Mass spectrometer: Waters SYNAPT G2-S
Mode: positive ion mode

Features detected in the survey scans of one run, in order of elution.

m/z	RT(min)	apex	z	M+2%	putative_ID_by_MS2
231.101	3.58	5.0e3	-	-
153.055	3.58	4.1e3	-	-
383.131	3.64	1.6e5	1	-
130.065	3.64	2.9e4	-	-
481.130	3.64	1.5e4	-	-
207.100	3.64	1.4e4	-	-
387.161	3.64	6.0e3	-	-
118.065	3.64	5.4e3	-	-
497.125	3.64	5.0e3	-	-
167.107	3.64	3.8e3	-	-
121.102	3.64	3.4e3	-	-
131.049	3.72	1.0e5	-	-
103.054	3.72	5.6e4	-	-
449.141	3.72	1.2e4	-	-
301.162	3.72	9.0e3	-	-
354.228	3.72	8.4e3	-	-
263.089	3.72	3.9e3	-	-
425.177	3.78	1.4e4	1	-
473.237	3.78	8.1e3	-	-
217.032	3.78	5.5e3	-	-
423.126	3.78	4.3e3	-	-
191.143	3.78	3.7e3	-	-
269.136	3.86	3.5e3	-	-
358.222	3.86	3.4e3	-	-
338.139	3.92	2.8e4	-	-
454.206	3.92	7.7e3	-	-
331.173	3.92	6.9e3	-	-
351.141	3.92	5.5e3	-	-
399.162	3.92	5.0e3	-	-
471.182	3.92	4.1e3	-	-
274.202	3.98	3.8e4	-	-
451.193	3.98	9.4e3	1	-
333.131	3.98	7.6e3	-	-
293.137	3.98	6.1e3	-	-
161.060	3.98	5.4e3	-	-
328.212	4.06	2.7e4	1	-
233.077	4.06	1.9e4	-	-
409.147	4.06	9.5e3	-	-
139.007	4.06	7.7e3	-	-
265.105	4.06	7.0e3	1	-
397.147	4.06	4.0e3	-	-
184.057	4.12	1.3e4	-	-
479.189	4.12	1.1e4	-	-
473.198	4.12	1.0e4	-	-
400.081	4.12	6.8e3	-	-
413.142	4.12	4.7e3	-	-
293.147	4.20	1.1e6	1	1
369.151	4.20	9.2e5	1	2	C16H26NaO8+
271.165	4.20	3.0e5	1	-	C13H23N2O4+
731.278	4.20	9.7e4	1	-
130.050	4.20	6.1e4	-	-
715.311	4.20	4.9e4	-	-
311.149	4.20	4.3e4	-	-	C16H23O6+
129.066	4.20	3.0e4	-	-
147.077	4.20	3.0e4	-	-
125.096	4.20	2.4e4	-	-
135.117	4.20	1.4e4	1	-
107.086	4.20	1.3e4	-	-
265.143	4.20	1.2e4	-	-
253.154	4.20	8.6e3	-	-
445.147	4.20	7.6e3	-	-
283.154	4.20	6.9e3	-	-
247.133	4.20	6.5e3	-	-
385.146	4.20	6.0e3	-	-
409.182	4.20	5.2e3	1	-
429.172	4.26	1.5e5	1	3	C18H30NaO10+
130.066	4.26	6.5e4	-	-
509.162	4.26	3.5e4	-	-
315.129	4.26	1.6e4	-	-
305.186	4.26	9.4e3	-	-
265.122	4.26	7.7e3	-	-
267.121	4.26	6.8e3	-	-
355.172	4.26	6.7e3	-	-
221.077	4.26	6.6e3	-	-
354.227	4.26	6.6e3	-	-
455.184	4.26	5.1e3	-	-
149.133	4.26	4.7e3	-	-
451.154	4.26	4.5e3	-	-
327.168	4.26	4.4e3	-	-
286.201	4.34	1.2e4	-	-
473.237	4.34	8.6e3	-	-
253.141	4.34	7.6e3	-	-
223.073	4.34	6.1e3	-	-
203.070	4.34	4.4e3	-	-
193.062	4.40	3.3e4	2	-
385.120	4.40	2.9e4	1	-
293.138	4.40	2.8e4	-	-
391.133	4.40	2.2e4	-	-
193.120	4.40	1.8e4	-	-
328.211	4.40	1.6e4	-	-
153.128	4.40	1.2e4	-	-
275.126	4.40	1.1e4	-	-
269.135	4.40	1.1e4	-	-
431.123	4.40	7.7e3	-	-
281.078	4.40	7.3e3	-	-
450.175	4.40	5.8e3	-	-
172.976	4.40	4.9e3	-	-
753.259	4.40	4.7e3	-	-
401.086	4.40	4.2e3	-	-
231.138	4.40	3.7e3	-	-
285.185	4.40	3.6e3	-	-
379.099	4.46	5.0e3	1	-
411.162	4.54	4.8e3	-	-
235.132	4.54	4.7e3	-	-
330.227	4.59	1.8e5	-	-
291.120	4.59	3.7e3	-	-
473.238	4.67	5.3e4	1	-
452.190	4.67	2.8e4	-	-	C22H30NO9+
457.203	4.67	7.7e3	1	-
193.121	4.67	5.3e3	-	-
495.220	4.67	3.5e3	-	-
427.232	4.67	3.5e3	-	-
121.065	4.73	6.1e3	-	-
501.099	4.81	4.8e3	-	-
203.107	4.81	4.3e3	-	-
318.228	4.81	3.5e3	-	-
286.202	4.87	2.6e6	1	-	C15H28NO4+
308.183	4.87	1.8e4	-	-
249.110	4.87	1.6e4	-	-
450.176	4.87	1.4e4	-	-	C22H28NO9+
303.086	4.87	1.1e4	1	-
144.102	4.87	4.3e3	-	-
383.132	4.87	3.9e3	-	-
125.096	4.87	3.9e3	-	-
267.120	4.93	3.6e4	1	-
180.102	4.93	1.9e4	1	-
424.189	4.93	1.0e4	-	-
449.177	4.93	5.6e3	-	-
473.239	5.01	2.3e4	-	-
429.171	5.01	6.8e3	-	-
407.131	5.07	3.9e3	-	-
407.164	5.15	7.9e3	-	-
644.279	5.15	3.8e3	-	-
463.157	5.20	1.5e5	-	-	C21H28NaO10+
151.076	5.20	2.7e4	-	-
479.123	5.20	1.8e4	-	-
247.133	5.20	9.9e3	-	-
265.143	5.20	7.9e3	-	-
297.167	5.20	6.7e3	1	-
485.140	5.20	5.9e3	-	-
497.140	5.28	6.1e4	1	5
281.117	5.28	1.8e4	-	-	C18H17O3+
299.127	5.28	1.3e4	-	-
321.109	5.28	8.3e3	-	-
133.065	5.28	5.3e3	-	-
223.094	5.28	5.2e3	-	-
409.146	5.28	4.5e3	-	-
528.069	5.28	4.4e3	-	-
288.216	5.28	3.9e3	-	-
170.060	5.34	5.6e4	-	-
401.178	5.34	4.0e3	-	-
455.179	5.40	5.8e3	-	-
286.201	5.48	1.0e5	1	-
371.167	5.48	1.3e4	-	-
227.128	5.48	4.4e3	-	-
345.179	5.48	4.2e3	-	-
452.190	5.54	1.8e4	-	-
328.211	5.54	1.7e4	1	-
474.171	5.54	1.4e4	-	-
310.201	5.62	3.1e5	-	-	C17H28NO4+
222.110	5.62	1.3e4	-	-
125.096	5.62	4.1e3	-	-
369.151	5.68	1.2e4	-	-
269.136	5.68	4.3e3	-	-
267.121	5.76	5.2e4	-	-
298.201	5.76	3.3e4	-	-
186.019	5.76	3.0e4	-	-
341.120	5.76	1.3e4	-	-
437.140	5.76	1.0e4	-	-
207.101	5.76	7.8e3	-	-
249.111	5.76	7.1e3	-	-
372.237	5.76	5.0e3	-	-
561.229	5.76	3.5e3	-	-
385.146	5.82	5.7e3	-	-
330.227	5.88	1.5e5	-	-
331.227	5.88	7.0e4	-	-	C21H31O3+
451.156	5.88	3.8e4	1	16
469.203	5.88	3.2e4	1	-
313.216	5.88	1.3e4	-	-
137.060	5.88	1.1e4	-	-
295.205	5.88	1.1e4	-	-
463.156	5.88	6.5e3	-	-
293.172	5.88	6.2e3	-	-
411.198	5.88	4.2e3	-	-
235.168	5.88	4.1e3	-	-
342.133	5.88	3.6e3	-	-
278.175	5.96	5.7e5	-	-
454.206	5.96	2.1e5	-	-
476.188	5.96	1.5e5	-	-
253.143	5.96	1.0e5	-	-
455.218	5.96	1.0e5	1	-
435.198	5.96	4.1e4	-	-
123.117	5.96	2.2e4	-	-
275.125	5.96	2.0e4	-	-
180.102	5.96	1.8e4	-	-
201.164	5.96	9.9e3	-	-
477.171	5.96	9.2e3	-	-
151.112	5.96	9.1e3	-	-
203.106	5.96	5.1e3	-	-
165.091	5.96	4.8e3	-	-
310.201	6.02	2.6e6	1	-	C17H28NO4+
251.128	6.02	6.4e4	1	-
501.229	6.02	2.1e4	-	-
455.187	6.02	1.9e4	1	-
273.109	6.02	1.5e4	-	-
332.183	6.02	1.3e4	-	-
438.212	6.02	9.1e3	-	-
131.086	6.02	5.8e3	-	-
249.111	6.02	5.7e3	-	-
377.195	6.02	4.6e3	-	-
431.186	6.02	4.5e3	-	-
427.157	6.02	3.5e3	-	-
300.217	6.10	1.1e6	1	-	C16H30NO4+
464.190	6.10	4.6e5	-	-	C23H30NO9+
565.260	6.10	1.6e5	1	-	C27H42NaO11+
563.244	6.10	3.6e4	-	-
486.172	6.10	2.7e4	-	-
507.257	6.10	1.6e4	1	-
332.230	6.10	1.5e4	-	-
329.211	6.10	1.4e4	-	-
478.169	6.10	1.4e4	-	-
139.112	6.10	1.0e4	-	-
263.126	6.10	7.3e3	-	-
471.219	6.10	7.2e3	-	-
217.159	6.10	7.0e3	-	-
255.210	6.10	5.7e3	-	-
263.089	6.10	5.4e3	-	-
283.205	6.10	3.7e3	-	-
457.203	6.16	1.1e5	-	-
374.253	6.16	2.1e4	-	-
450.175	6.16	2.0e4	-	-	C22H28NO9+
472.156	6.16	8.1e3	-	-
527.244	6.16	7.4e3	-	-
449.177	6.16	7.1e3	-	-
351.141	6.16	6.2e3	-	-
203.070	6.16	5.8e3	-	-
205.159	6.16	4.7e3	-	-
572.302	6.16	4.4e3	-	-
187.148	6.16	3.9e3	-	-
360.183	6.16	3.7e3	-	-
411.162	6.24	9.2e4	1	-
490.264	6.24	3.8e4	1	-
235.131	6.24	2.4e4	-	-
365.120	6.24	2.2e4	-	-
217.032	6.24	1.2e4	-	-
121.101	6.24	1.2e4	-	-
297.167	6.24	1.1e4	-	-
281.173	6.24	9.7e3	-	-
281.136	6.24	8.9e3	-	-
293.187	6.24	7.3e3	-	-
409.146	6.24	5.7e3	-	-
290.177	6.24	5.6e3	-	-
251.179	6.24	5.2e3	-	-
159.117	6.24	4.0e3	-	-
167.107	6.24	3.8e3	-	-
177.127	6.24	3.6e3	-	-
201.055	6.31	1.6e5	-	-
288.159	6.31	7.6e4	-	-
367.136	6.31	7.1e4	-	-
358.258	6.31	6.8e4	-	-
354.100	6.31	5.1e4	-	-	C16H20NO6S+
505.240	6.31	3.8e4	1	-
274.144	6.31	3.8e4	-	-
289.219	6.31	3.6e4	-	-
271.206	6.31	2.8e4	-	-
253.195	6.31	2.5e4	-	-
295.151	6.31	1.5e4	-	-
199.022	6.31	1.5e4	-	-
310.141	6.31	1.2e4	-	-
278.175	6.31	1.1e4	-	-
237.110	6.31	1.0e4	-	-
115.054	6.31	1.0e4	-	-
526.263	6.31	9.1e3	1	-
149.096	6.31	8.6e3	-	-
462.178	6.31	7.9e3	-	-
342.227	6.31	6.3e3	-	-
245.154	6.31	6.3e3	-	-
395.240	6.31	4.7e3	-	-
133.101	6.31	4.4e3	-	-
322.200	6.31	3.9e3	-	-
233.116	6.31	3.4e3	-	-
171.117	6.31	3.4e3	-	-
326.196	6.37	5.4e4	-	-
336.217	6.37	4.3e4	-	-
493.167	6.37	2.4e4	-	-
314.140	6.37	9.0e3	-	-
397.146	6.37	7.6e3	-	-
350.232	6.37	6.6e3	-	-
354.227	6.37	5.9e3	-	-
123.117	6.37	5.2e3	-	-
401.213	6.37	4.8e3	-	-
333.244	6.37	4.7e3	-	-
191.106	6.37	4.1e3	-	-
356.243	6.45	1.3e5	1	-
287.201	6.45	1.1e5	-	-
503.224	6.45	8.6e4	-	-
344.243	6.45	4.4e4	-	-
305.186	6.45	2.3e4	1	6
400.269	6.45	2.3e4	-	-
413.177	6.45	1.8e4	-	-
549.265	6.45	1.1e4	1	-
269.190	6.45	1.1e4	-	-
293.136	6.45	9.1e3	-	-
349.198	6.45	8.1e3	-	-
389.119	6.45	7.9e3	-	-
375.177	6.45	7.3e3	-	-
481.205	6.45	5.8e3	-	-
551.280	6.45	5.6e3	-	-
362.234	6.45	5.5e3	-	-
409.183	6.45	5.2e3	-	-
237.148	6.45	4.9e3	-	-
463.231	6.45	4.2e3	-	-
229.159	6.45	4.1e3	-	-
145.102	6.45	4.0e3	-	-
381.190	6.45	3.5e3	-	-
247.169	6.45	3.4e3	-	-
135.117	6.51	3.2e4	-	-
533.234	6.51	2.5e4	-	-
317.211	6.51	2.4e4	-	-
412.284	6.51	2.3e4	-	-
430.294	6.51	2.2e4	1	-
439.194	6.51	1.7e4	1	-
291.120	6.51	1.5e4	-	-
488.297	6.51	1.4e4	-	-
529.261	6.51	1.1e4	-	-
437.177	6.51	8.3e3	-	-
107.086	6.51	6.0e3	-	-
425.176	6.51	5.0e3	-	-
239.163	6.51	3.9e3	-	-
261.147	6.51	3.8e3	-	-
511.250	6.51	3.8e3	-	-
109.101	6.51	3.7e3	-	-
448.305	6.59	1.3e5	-	-
451.193	6.59	3.5e4	-	-
355.263	6.59	2.6e4	1	-
296.125	6.59	1.9e4	-	-
605.291	6.59	1.6e4	-	-
465.172	6.59	1.0e4	-	-
483.219	6.59	7.1e3	-	-
371.257	6.59	7.1e3	-	-
275.162	6.59	5.0e3	-	-
553.260	6.59	4.9e3	-	-
411.198	6.59	4.3e3	-	-
479.188	6.59	4.0e3	-	-
373.274	6.59	4.0e3	-	-
433.183	6.59	3.4e3	-	-
314.232	6.65	1.8e6	1	-	C17H32NO4+
277.141	6.65	1.1e4	-	-
607.307	6.65	1.1e4	-	-
411.162	6.65	8.9e3	-	-
407.203	6.65	4.4e3	-	-
263.163	6.65	3.4e3	-	-
338.232	6.73	8.9e4	-	-
428.279	6.73	1.8e4	-	-
391.136	6.73	1.5e4	-	-
486.281	6.73	1.5e4	-	-
149.096	6.73	7.5e3	-	-
453.208	6.73	7.5e3	-	-
353.247	6.73	4.2e3	-	-
279.157	6.73	4.1e3	-	-
366.142	6.73	3.8e3	-	-
215.105	6.73	3.7e3	-	-
321.168	6.73	3.6e3	-	-
412.284	6.79	1.8e5	1	-
358.259	6.79	6.5e4	-	-
337.252	6.79	2.4e4	-	-
591.312	6.79	2.2e4	-	-
219.174	6.79	1.8e4	-	-
476.191	6.79	1.8e4	-	-
561.341	6.79	8.8e3	-	-
165.091	6.79	8.8e3	-	-
319.190	6.79	7.7e3	-	-
257.156	6.79	7.7e3	-	-
453.173	6.79	7.6e3	-	-
465.208	6.79	7.2e3	-	-
487.230	6.79	7.2e3	-	-
229.125	6.79	6.8e3	-	-
328.155	6.79	4.6e3	-	-
327.163	6.79	4.1e3	-	-
324.121	6.79	4.0e3	-	-
386.290	6.79	3.9e3	-	-
495.219	6.79	3.7e3	-	-
393.224	6.79	3.6e3	-	-
535.287	6.85	5.9e4	-	-	C27H44NaO9+
441.209	6.85	4.1e4	-	-
316.248	6.85	3.9e4	-	-
257.227	6.85	3.1e4	-	-
648.334	6.85	3.1e4	-	-
485.235	6.85	2.7e4	-	-
300.159	6.85	1.8e4	-	-
651.370	6.85	1.0e4	1	-
323.184	6.85	5.7e3	-	-
265.178	6.85	5.4e3	-	-
161.133	6.85	5.2e3	-	-
354.134	6.85	4.6e3	-	-
521.271	6.85	3.6e3	-	-
443.220	6.85	3.4e3	-	-
328.248	6.94	2.7e5	-	-
415.193	6.94	1.8e5	-	-
209.117	6.94	1.2e5	-	-
